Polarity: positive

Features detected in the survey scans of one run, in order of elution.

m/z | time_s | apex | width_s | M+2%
718.703 | 1028 | 6.0e1 | 8 | -
587.524 | 1028 | 5.7e1 | 10 | -
689.669 | 1028 | 5.0e1 | 6 | -
691.668 | 1028 | 4.6e1 | 6 | -
542.555 | 1028 | 4.6e1 | 12 | -
703.669 | 1028 | 4.2e1 | 4 | -
504.443 | 1028 | 3.3e1 | 4 | -
505.441 | 1028 | 3.1e1 | 7 | -
575.394 | 1028 | 3.1e1 | 7 | -
519.448 | 1028 | 3.0e1 | 6 | -
485.490 | 1028 | 1.6e1 | 6 | -
697.648 | 1029 | 3.6e1 | 3 | -
472.485 | 1029 | 2.2e1 | 4 | -
407.318 | 1029 | 1.8e1 | 7 | -
877.852 | 1029 | 1.8e1 | 5 | -
670.616 | 1029 | 6.6e1 | 9 | -
716.696 | 1029 | 5.9e1 | 5 | -
569.578 | 1029 | 5.5e1 | 4 | -
730.706 | 1029 | 4.9e1 | 12 | -
802.783 | 1029 | 4.7e1 | 3 | -
641.558 | 1029 | 4.5e1 | 4 | -
533.480 | 1029 | 4.0e1 | 8 | -
541.540 | 1029 | 3.9e1 | 4 | -
838.827 | 1029 | 3.7e1 | 5 | -
701.674 | 1029 | 3.5e1 | 4 | -
493.437 | 1029 | 2.6e1 | 8 | -
585.620 | 1029 | 2.6e1 | 6 | -
149.933 | 1029 | 2.1e1 | 6 | -
706.705 | 1030 | 6.6e1 | 9 | -
702.677 | 1030 | 6.0e1 | 5 | -
665.663 | 1030 | 5.8e1 | 4 | -
613.545 | 1030 | 5.0e1 | 11 | -
506.466 | 1030 | 4.9e1 | 12 | -
500.522 | 1030 | 3.3e1 | 5 | -
481.451 | 1030 | 2.0e1 | 4 | -
439.390 | 1030 | 1.3e1 | 4 | -
520.478 | 1030 | 6.8e1 | 7 | -
665.456 | 1030 | 5.9e1 | 3 | -
583.595 | 1030 | 5.7e1 | 10 | -
671.604 | 1030 | 5.6e1 | 5 | -
528.540 | 1030 | 4.3e1 | 9 | -
612.635 | 1030 | 4.1e1 | 4 | -
513.511 | 1030 | 3.9e1 | 6 | -
726.676 | 1030 | 3.7e1 | 5 | -
507.457 | 1030 | 3.1e1 | 4 | -
780.708 | 1030 | 1.3e1 | 4 | -
671.624 | 1031 | 6.1e1 | 5 | -
521.481 | 1031 | 4.6e1 | 15 | -
480.456 | 1031 | 3.9e1 | 8 | -
385.295 | 1031 | 2.9e1 | 5 | -
809.850 | 1031 | 2.7e1 | 12 | -
748.528 | 1031 | 6.3e1 | 5 | -
701.399 | 1031 | 6.2e1 | 7 | -
770.831 | 1031 | 6.0e1 | 11 | -
129.987 | 1031 | 4.6e1 | 49 | -
728.692 | 1031 | 4.3e1 | 3 | -
401.933 | 1031 | 4.0e1 | 4 | -
385.286 | 1031 | 2.9e1 | 5 | -
102.090 | 1031 | 2.6e1 | 31 | -
777.528 | 1032 | 7.0e1 | 6 | -
615.546 | 1032 | 6.3e1 | 3 | -
753.418 | 1032 | 6.2e1 | 4 | -
1348.870 | 1032 | 5.6e1 | 4 | -
732.715 | 1032 | 5.2e1 | 8 | -
737.533 | 1032 | 4.1e1 | 7 | -
518.470 | 1032 | 3.5e1 | 4 | -
555.445 | 1032 | 2.5e1 | 6 | -
149.931 | 1032 | 2.1e1 | 5 | -
1006.755 | 1032 | 1.9e1 | 5 | -
625.648 | 1032 | 5.4e1 | 5 | -
523.495 | 1032 | 5.3e1 | 17 | -
484.480 | 1032 | 3.9e1 | 10 | -
478.430 | 1032 | 3.1e1 | 7 | -
103.957 | 1032 | 2.4e1 | 10 | -
462.404 | 1032 | 1.8e1 | 4 | -
575.526 | 1033 | 6.9e1 | 17 | -
700.666 | 1033 | 6.6e1 | 9 | -
498.499 | 1033 | 4.6e1 | 6 | -
559.485 | 1033 | 4.6e1 | 8 | -
1083.754 | 1033 | 4.4e1 | 5 | -
530.471 | 1033 | 3.3e1 | 6 | -
326.879 | 1033 | 3.1e1 | 5 | -
1042.805 | 1033 | 2.1e1 | 4 | -
747.532 | 1034 | 6.3e1 | 2 | -
668.624 | 1034 | 5.9e1 | 6 | -
679.662 | 1034 | 5.7e1 | 3 | -
558.494 | 1034 | 4.2e1 | 4 | -
760.731 | 1034 | 3.5e1 | 4 | -
673.873 | 1034 | 3.0e1 | 5 | -
186.149 | 1034 | 2.9e1 | 3 | -
741.868 | 1034 | 2.1e1 | 3 | -
611.620 | 1034 | 6.4e1 | 12 | -
669.611 | 1034 | 6.1e1 | 5 | -
575.407 | 1034 | 4.6e1 | 8 | -
506.471 | 1034 | 4.2e1 | 4 | -
870.769 | 1034 | 3.2e1 | 5 | -
466.425 | 1034 | 3.1e1 | 7 | -
695.717 | 1034 | 2.8e1 | 6 | -
400.313 | 1034 | 2.7e1 | 6 | -
508.489 | 1035 | 6.9e1 | 6 | -
716.685 | 1035 | 6.2e1 | 4 | -
557.474 | 1035 | 4.3e1 | 17 | -
838.837 | 1035 | 4.1e1 | 5 | -
653.548 | 1035 | 2.9e1 | 6 | -
513.523 | 1035 | 2.8e1 | 8 | -
341.270 | 1035 | 2.1e1 | 12 | -
419.317 | 1035 | 1.2e1 | 4 | -
508.479 | 1035 | 6.0e1 | 6 | -
499.504 | 1035 | 2.5e1 | 5 | -
670.616 | 1036 | 7.1e1 | 4 | -
537.511 | 1036 | 6.2e1 | 7 | -
712.665 | 1036 | 4.7e1 | 4 | -
509.477 | 1036 | 4.2e1 | 8 | -
719.727 | 1036 | 3.8e1 | 8 | -
357.263 | 1036 | 2.7e1 | 4 | -
739.659 | 1036 | 2.1e1 | 4 | -
197.970 | 1036 | 1.5e1 | 6 | -
520.480 | 1036 | 6.8e1 | 13 | -
584.606 | 1036 | 5.4e1 | 6 | -
518.467 | 1036 | 4.4e1 | 2 | -
571.481 | 1036 | 3.9e1 | 4 | -
429.316 | 1036 | 2.3e1 | 6 | -
977.779 | 1036 | 2.0e1 | 6 | -
102.129 | 1036 | 1.6e1 | 4 | -
1013.801 | 1036 | 1.4e1 | 5 | -
586.524 | 1037 | 6.8e1 | 5 | -
585.509 | 1037 | 4.9e1 | 5 | -
669.598 | 1037 | 4.8e1 | 4 | -
721.743 | 1037 | 2.6e1 | 4 | -
619.429 | 1037 | 2.1e1 | 3 | -
700.219 | 1037 | 1.6e1 | 4 | -
663.633 | 1037 | 6.9e1 | 4 | -
601.530 | 1037 | 6.3e1 | 4 | -
665.666 | 1037 | 6.2e1 | 6 | -
572.506 | 1037 | 5.3e1 | 13 | -
728.695 | 1037 | 4.9e1 | 6 | -
906.815 | 1037 | 4.8e1 | 13 | -
666.815 | 1037 | 3.2e1 | 6 | -
495.470 | 1037 | 3.1e1 | 10 | -
938.737 | 1037 | 2.7e1 | 6 | -
558.500 | 1038 | 6.0e1 | 4 | -
677.675 | 1038 | 5.2e1 | 4 | -
355.276 | 1038 | 5.0e1 | 6 | -
545.473 | 1038 | 4.8e1 | 16 | -
575.402 | 1038 | 3.8e1 | 13 | -
468.447 | 1038 | 3.8e1 | 8 | -
664.440 | 1038 | 3.6e1 | 3 | -
683.610 | 1038 | 3.5e1 | 4 | -
555.559 | 1038 | 5.3e1 | 10 | -
573.505 | 1038 | 5.2e1 | 13 | -
510.497 | 1039 | 7.3e1 | 10 | -
512.509 | 1039 | 7.2e1 | 15 | -
469.920 | 1039 | 5.2e1 | 13 | -
627.550 | 1039 | 5.0e1 | 10 | -
653.659 | 1039 | 4.7e1 | 4 | -
696.640 | 1039 | 4.6e1 | 4 | -
740.690 | 1039 | 3.6e1 | 5 | -
756.719 | 1039 | 3.2e1 | 6 | -
659.613 | 1039 | 7.2e1 | 14 | -
496.484 | 1039 | 6.2e1 | 9 | -
716.688 | 1039 | 6.1e1 | 9 | -
684.634 | 1039 | 6.0e1 | 14 | -
730.704 | 1039 | 5.4e1 | 6 | -
714.672 | 1039 | 5.2e1 | 20 | -
710.635 | 1039 | 4.0e1 | 3 | -
533.476 | 1039 | 3.9e1 | 7 | -
519.456 | 1039 | 3.7e1 | 10 | -
484.472 | 1039 | 3.1e1 | 4 | -
541.441 | 1039 | 2.7e1 | 7 | -
447.896 | 1039 | 1.7e1 | 7 | -
498.493 | 1040 | 5.9e1 | 14 | -
671.612 | 1040 | 5.2e1 | 3 | -
516.452 | 1040 | 2.9e1 | 6 | -
456.436 | 1040 | 2.3e1 | 4 | -
326.875 | 1040 | 2.1e1 | 6 | -
518.459 | 1040 | 4.7e1 | 4 | -
693.706 | 1040 | 4.7e1 | 5 | -
681.587 | 1040 | 4.6e1 | 5 | -
514.529 | 1040 | 3.6e1 | 6 | -
551.522 | 1041 | 7.3e1 | 14 | -
666.673 | 1041 | 7.1e1 | 6 | -
600.550 | 1041 | 7.0e1 | 3 | -
643.583 | 1041 | 6.4e1 | 10 | -
680.696 | 1041 | 5.7e1 | 4 | -
627.562 | 1041 | 4.9e1 | 5 | -
355.283 | 1041 | 4.6e1 | 9 | -
743.490 | 1041 | 3.0e1 | 6 | -
556.466 | 1041 | 2.9e1 | 2 | -
454.425 | 1041 | 2.0e1 | 6 | -
741.696 | 1041 | 1.8e1 | 4 | -
625.633 | 1041 | 5.4e1 | 3 | -
326.880 | 1041 | 2.6e1 | 3 | -
974.808 | 1041 | 2.6e1 | 4 | -
429.306 | 1041 | 1.9e1 | 7 | -
675.636 | 1042 | 6.4e1 | 6 | -
570.583 | 1042 | 5.5e1 | 16 | -
701.652 | 1042 | 5.3e1 | 5 | -
525.507 | 1042 | 5.1e1 | 5 | -
511.492 | 1042 | 4.6e1 | 2 | -
492.450 | 1042 | 4.6e1 | 11 | -
